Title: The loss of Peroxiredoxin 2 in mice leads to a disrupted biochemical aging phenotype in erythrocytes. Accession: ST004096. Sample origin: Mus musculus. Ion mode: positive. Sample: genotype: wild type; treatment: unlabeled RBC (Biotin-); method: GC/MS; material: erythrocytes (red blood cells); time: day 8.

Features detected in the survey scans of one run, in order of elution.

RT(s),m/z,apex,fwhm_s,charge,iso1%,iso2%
602,144.2,1.3e5,1,-,-,-
602,119.0,1.2e5,1,-,-,-
602,63.0,1.2e5,1,-,-,-
602,90.1,1.1e5,1,-,-,-
602,93.0,1.1e5,1,-,-,-
602,190.2,1.1e5,2,-,-,-
602,118.1,1.0e5,1,-,-,-
602,104.2,1.0e5,1,-,-,-
602,60.1,9.9e4,1,-,-,-
602,204.1,9.9e4,2,-,-,-
602,194.1,9.2e4,1,-,-,-
602,296.9,8.4e4,1,-,-,-
602,143.3,8.3e4,1,-,-,-
602,310.1,8.0e4,1,1,27,-
602,158.2,7.8e4,1,-,-,-
602,159.1,7.6e4,1,-,-,-
602,330.1,7.5e4,1,-,-,-
602,128.1,7.5e4,1,-,-,-
602,135.1,7.4e4,2,-,-,-
602,85.4,7.2e4,1,-,-,-
602,285.2,7.0e4,1,-,-,-
602,152.9,6.3e4,2,-,-,-
602,127.0,2.6e5,1,-,-,-
602,89.1,2.5e5,1,-,-,-
602,223.1,2.2e5,1,-,-,-
602,160.0,1.6e5,1,-,-,-
602,115.1,1.6e5,1,-,-,-
602,124.3,1.5e5,1,-,-,-
602,55.1,1.5e5,1,-,-,-
602,237.8,1.4e5,1,-,-,-
602,240.1,1.3e5,1,1,23,15
602,196.2,1.2e5,2,-,-,-
602,163.1,1.2e5,1,-,-,-
602,129.0,1.2e5,1,-,-,-
602,70.0,1.1e5,2,-,-,-
602,155.0,1.0e5,1,-,-,-
602,169.2,9.8e4,1,-,-,-
602,105.1,9.7e4,1,-,-,-
602,175.4,8.5e4,1,-,-,-
602,61.0,7.6e4,2,-,-,-
